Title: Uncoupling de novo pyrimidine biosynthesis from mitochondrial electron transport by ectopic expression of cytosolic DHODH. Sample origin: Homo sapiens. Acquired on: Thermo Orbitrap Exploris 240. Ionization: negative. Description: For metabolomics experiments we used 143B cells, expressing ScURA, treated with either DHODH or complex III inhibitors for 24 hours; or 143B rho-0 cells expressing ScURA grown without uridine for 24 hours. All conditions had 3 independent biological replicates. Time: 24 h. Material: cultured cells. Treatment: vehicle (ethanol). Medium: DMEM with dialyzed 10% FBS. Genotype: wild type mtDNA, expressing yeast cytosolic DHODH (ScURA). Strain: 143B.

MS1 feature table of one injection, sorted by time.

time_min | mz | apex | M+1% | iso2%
5.12 | 128.997 | 2.1e5 | - | -
5.16 | 331.029 | 1.9e5 | - | -
5.16 | 299.026 | 1.3e5 | - | -
5.17 | 392.126 | 2.0e5 | - | -
5.17 | 127.077 | 1.8e5 | - | -
5.17 | 131.071 | 1.5e5 | - | -
5.20 | 192.034 | 2.0e5 | - | -
5.23 | 60.999 | 6.3e5 | - | -
5.23 | 172.070 | 1.3e5 | - | -
5.27 | 283.078 | 2.0e5 | - | -
5.27 | 98.967 | 1.1e5 | - | -
5.30 | 122.968 | 1.9e5 | - | -
5.30 | 311.169 | 1.6e5 | - | -
5.31 | 297.244 | 1.8e5 | - | -
5.33 | 60.996 | 6.9e5 | - | -
5.33 | 60.987 | 6.4e5 | - | -
5.33 | 61.001 | 3.4e5 | - | -
5.33 | 100.986 | 2.4e5 | - | -
5.33 | 167.058 | 1.8e5 | - | -
5.33 | 166.994 | 1.4e5 | - | -
5.34 | 221.155 | 1.7e5 | - | -
5.34 | 178.903 | 1.7e5 | - | -
5.37 | 226.864 | 4.2e5 | - | -
5.37 | 116.929 | 1.1e5 | - | -
5.39 | 205.160 | 2.1e5 | - | -
5.41 | 312.011 | 1.7e5 | - | -
5.41 | 187.098 | 1.6e5 | - | -
5.41 | 259.130 | 1.2e5 | - | -
5.44 | 60.999 | 6.1e5 | - | -
5.48 | 60.968 | 1.4e5 | - | -
5.48 | 131.071 | 1.4e5 | - | -
5.50 | 206.047 | 3.4e5 | - | -
5.50 | 221.155 | 2.0e5 | - | -
5.50 | 237.134 | 1.8e5 | - | -
5.50 | 168.050 | 1.1e5 | - | -
5.52 | 241.217 | 1.7e5 | - | -
5.52 | 89.043 | 1.5e5 | - | -
5.53 | 243.062 | 1.7e5 | - | -
5.53 | 178.903 | 1.4e5 | - | -
5.55 | 172.958 | 2.5e5 | - | -
5.55 | 61.005 | 2.0e5 | - | -
5.55 | 269.249 | 1.1e5 | - | -
5.55 | 114.020 | 1.0e5 | - | -
5.56 | 60.009 | 2.2e5 | - | -
5.56 | 76.970 | 2.0e5 | - | -
5.56 | 205.160 | 1.8e5 | - | -
5.58 | 60.986 | 6.1e5 | - | -
5.58 | 199.000 | 1.6e5 | - | -
5.59 | 135.030 | 3.2e5 | - | -
5.61 | 71.014 | 1.2e5 | - | -
5.62 | 60.991 | 1.0e6 | - | -
5.62 | 61.000 | 5.6e5 | - | -
5.62 | 102.056 | 1.9e5 | - | -
5.64 | 73.030 | 5.5e5 | - | -
5.64 | 166.994 | 1.7e5 | - | -
5.64 | 127.077 | 1.5e5 | - | -
5.64 | 641.091 | 1.5e5 | - | -
5.64 | 162.960 | 1.4e5 | - | -
5.67 | 60.986 | 4.6e5 | - | -
5.69 | 228.932 | 2.1e5 | - | -
5.69 | 116.929 | 1.6e5 | - | -
5.72 | 135.030 | 9.5e5 | - | -
5.72 | 142.917 | 2.5e5 | - | -
5.72 | 89.043 | 1.6e5 | - | -
5.72 | 325.184 | 1.4e5 | - | -
5.73 | 78.919 | 1.1e6 | - | -
5.73 | 220.007 | 1.1e5 | - | -
5.76 | 226.864 | 3.7e5 | - | -
5.76 | 239.140 | 3.6e5 | - | -
5.76 | 290.007 | 1.3e5 | - | -
5.78 | 80.917 | 1.1e6 | - | -
5.78 | 140.919 | 3.0e5 | - | -
5.78 | 299.027 | 1.4e5 | - | -
5.79 | 121.030 | 1.2e5 | - | -
5.81 | 80.965 | 4.2e5 | - | -
5.81 | 257.240 | 2.0e5 | - | -
5.81 | 205.160 | 1.3e5 | - | -
5.83 | 60.996 | 8.7e5 | - | -
5.83 | 252.884 | 2.0e5 | - | -
5.83 | 224.013 | 1.9e5 | - | -
5.83 | 165.041 | 1.8e5 | - | -
5.83 | 168.050 | 1.7e5 | - | -
5.86 | 254.882 | 1.8e5 | - | -
5.87 | 241.217 | 1.3e5 | - | -
5.89 | 114.056 | 1.5e6 | 12 | -
5.89 | 182.825 | 1.6e5 | - | -
5.90 | 255.237 | 1.8e5 | - | -
5.93 | 165.894 | 1.5e5 | - | -
5.93 | 119.947 | 1.0e5 | - | -
5.95 | 136.892 | 2.1e5 | - | -
5.95 | 96.009 | 1.3e5 | - | -
5.95 | 292.005 | 1.1e5 | - | -
5.96 | 197.808 | 7.6e5 | - | -
5.96 | 199.805 | 3.5e5 | - | -
5.96 | 187.038 | 2.1e5 | - | -
5.96 | 163.897 | 1.5e5 | - | -
5.96 | 281.161 | 1.2e5 | - | -
6.00 | 128.997 | 1.2e5 | - | -
6.01 | 134.895 | 5.7e5 | - | -
6.01 | 293.176 | 3.7e5 | - | -
6.01 | 246.110 | 2.8e5 | - | -
6.01 | 205.083 | 1.8e5 | - | -
6.01 | 417.179 | 1.6e5 | - | -
6.01 | 419.932 | 9.7e4 | - | -
6.03 | 180.067 | 1.4e6 | - | -
6.03 | 363.971 | 1.8e5 | - | -
6.04 | 87.045 | 1.7e5 | - | -
6.06 | 208.935 | 1.0e6 | - | -
6.06 | 196.065 | 4.0e5 | - | -
6.06 | 138.876 | 1.8e5 | - | -
6.06 | 329.153 | 1.7e5 | - | -
6.06 | 130.957 | 1.6e5 | - | -
6.06 | 103.999 | 1.3e5 | - | -
6.06 | 275.098 | 1.3e5 | - | -
6.07 | 330.919 | 3.9e5 | 33 | 67
6.07 | 136.878 | 2.4e5 | - | -
6.07 | 268.801 | 1.2e5 | - | -
6.07 | 114.020 | 1.2e5 | - | -
6.09 | 237.124 | 1.5e6 | 16 | -
6.09 | 312.908 | 5.1e5 | 26 | 37
6.09 | 174.947 | 4.0e5 | - | -
6.09 | 306.013 | 2.3e5 | - | -
6.09 | 325.184 | 1.6e5 | - | -
6.09 | 145.062 | 8.6e4 | - | -
6.10 | 94.925 | 1.2e6 | - | -
6.10 | 328.169 | 6.3e5 | - | -
6.10 | 196.065 | 3.5e5 | - | -
6.10 | 273.101 | 2.9e5 | - | -
6.10 | 361.974 | 2.2e5 | - | -
6.10 | 209.934 | 1.6e5 | - | -
6.10 | 89.043 | 1.5e5 | - | -
6.10 | 143.108 | 1.4e5 | - | -
6.10 | 130.087 | 1.4e5 | - | -
6.10 | 152.884 | 1.2e5 | - | -
6.10 | 567.027 | 1.0e5 | - | -
6.12 | 376.118 | 8.4e5 | 13 | -
6.12 | 188.093 | 6.1e5 | - | -
6.12 | 170.997 | 2.3e5 | - | -
6.12 | 242.103 | 1.9e5 | - | -
6.12 | 276.932 | 1.8e5 | - | -
6.12 | 252.942 | 1.7e5 | - | -
6.12 | 150.887 | 1.6e5 | - | -
6.12 | 311.169 | 1.4e5 | - | -
6.12 | 509.069 | 1.2e5 | - | -
6.14 | 210.932 | 6.9e5 | - | -
6.14 | 286.912 | 6.1e5 | - | -
6.14 | 169.098 | 5.8e5 | - | -
6.14 | 288.909 | 4.3e5 | - | -
6.14 | 187.109 | 3.5e5 | - | -
6.14 | 256.059 | 3.4e5 | - | -
6.14 | 187.098 | 3.1e5 | - | -
6.14 | 232.925 | 3.0e5 | - | -
6.14 | 330.166 | 2.7e5 | - | -
6.14 | 224.166 | 1.9e5 | - | -
6.14 | 172.958 | 1.6e5 | - | -
6.14 | 413.898 | 1.6e5 | - | -
6.14 | 311.912 | 1.3e5 | - | -
6.14 | 336.898 | 1.2e5 | - | -
6.15 | 329.923 | 1.0e5 | - | -
6.17 | 441.081 | 2.7e5 | - | -
6.17 | 297.981 | 2.7e5 | - | -
6.17 | 198.954 | 2.2e5 | - | -
6.17 | 391.154 | 1.1e5 | - | -
6.18 | 162.843 | 5.8e5 | - | -
6.18 | 164.840 | 5.7e5 | - | -
6.18 | 573.115 | 5.0e5 | 32 | -
6.18 | 166.835 | 2.7e5 | - | -
6.18 | 164.838 | 2.5e5 | - | -
6.18 | 353.942 | 2.0e5 | - | -
6.18 | 355.939 | 1.5e5 | - | -
6.18 | 450.116 | 1.3e5 | - | -
6.20 | 196.065 | 7.2e5 | - | -
6.20 | 295.984 | 3.6e5 | - | -
6.20 | 259.130 | 3.2e5 | - | -
6.20 | 178.054 | 2.1e5 | - | -
6.20 | 119.050 | 1.7e5 | - | -
6.20 | 163.040 | 1.6e5 | - | -
6.20 | 168.832 | 1.3e5 | - | -
6.21 | 383.122 | 3.7e5 | - | -
6.21 | 240.022 | 3.1e5 | - | -
6.21 | 78.959 | 2.9e5 | - | -
6.21 | 377.085 | 2.6e5 | - | -
6.21 | 245.114 | 2.6e5 | - | -
6.21 | 451.109 | 1.9e5 | - | -
6.21 | 131.035 | 1.7e5 | - | -
6.21 | 161.046 | 1.4e5 | - | -
6.21 | 135.069 | 1.3e5 | - | -
6.23 | 449.113 | 4.3e5 | - | -
6.23 | 306.077 | 4.3e5 | - | -
6.23 | 134.943 | 2.7e5 | - | -
6.23 | 76.970 | 1.2e5 | - | -
6.24 | 238.025 | 7.6e5 | - | -
6.24 | 132.946 | 7.4e5 | - | -
6.24 | 304.016 | 2.6e5 | - | -
6.24 | 361.007 | 2.0e5 | - | -
6.24 | 222.044 | 1.1e5 | - | -
6.24 | 118.051 | 1.1e5 | - | -
6.26 | 196.065 | 5.8e5 | - | -
6.26 | 306.013 | 1.9e5 | - | -
6.26 | 269.249 | 1.1e5 | - | -
